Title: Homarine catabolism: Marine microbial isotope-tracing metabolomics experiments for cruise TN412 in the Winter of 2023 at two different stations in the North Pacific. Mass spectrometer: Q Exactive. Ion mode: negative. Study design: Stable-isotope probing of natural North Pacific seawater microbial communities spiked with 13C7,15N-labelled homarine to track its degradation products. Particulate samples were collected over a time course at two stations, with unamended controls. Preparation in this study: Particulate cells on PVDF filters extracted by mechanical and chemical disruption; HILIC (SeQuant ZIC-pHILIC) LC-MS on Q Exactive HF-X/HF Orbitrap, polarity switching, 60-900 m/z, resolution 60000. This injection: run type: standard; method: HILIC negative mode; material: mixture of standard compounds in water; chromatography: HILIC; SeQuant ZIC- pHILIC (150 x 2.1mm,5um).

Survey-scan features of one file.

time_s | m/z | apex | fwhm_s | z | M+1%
980 | 141.000 | 1.2e5 | 22 | - | -
980 | 82.960 | 5.0e4 | 22 | - | -
980 | 123.892 | 2.7e4 | 10 | - | -
980 | 236.870 | 5.9e4 | 16 | - | -
980 | 143.070 | 4.3e4 | 24 | - | -
982 | 61.017 | 2.0e5 | 8 | - | -
982 | 61.036 | 8.2e4 | 13 | - | -
982 | 276.901 | 6.0e4 | 39 | - | -
982 | 151.039 | 4.3e4 | 34 | - | -
983 | 117.091 | 8.4e4 | 139 | - | -
983 | 114.935 | 4.9e4 | 24 | - | -
983 | 211.279 | 4.8e4 | 128 | - | -
984 | 169.098 | 6.0e4 | 22 | - | -
985 | 121.028 | 1.7e5 | 66 | - | -
985 | 194.906 | 6.3e4 | 23 | - | -
985 | 156.939 | 3.9e4 | 12 | - | -
985 | 172.007 | 2.4e4 | 9 | - | -
986 | 145.123 | 4.5e4 | 15 | - | -
986 | 93.017 | 4.1e4 | 7 | - | -
987 | 138.019 | 9.5e4 | 17 | - | -
987 | 337.906 | 6.0e4 | 43 | - | -
987 | 139.937 | 4.7e4 | 62 | - | -
987 | 228.070 | 3.9e4 | 27 | - | -
988 | 354.879 | 7.0e4 | 49 | - | -
988 | 249.970 | 4.9e4 | 42 | - | -
988 | 158.934 | 3.5e4 | 6 | - | -
989 | 123.901 | 4.5e4 | 11 | - | -
990 | 143.915 | 4.0e4 | 17 | - | -
990 | 118.926 | 3.8e4 | 7 | - | -
990 | 135.970 | 3.4e4 | 11 | - | -
991 | 339.904 | 2.7e4 | 5 | - | -
994 | 186.933 | 4.9e4 | 36 | - | -
994 | 234.944 | 3.6e4 | 15 | - | -
994 | 123.940 | 2.8e4 | 11 | - | -
995 | 129.018 | 1.4e5 | 10 | - | -
995 | 61.027 | 7.4e4 | 15 | - | -
995 | 406.903 | 4.0e4 | 24 | - | -
997 | 157.086 | 3.7e4 | 7 | - | -
998 | 157.011 | 4.4e4 | 38 | - | -
999 | 61.027 | 9.4e4 | 10 | - | -
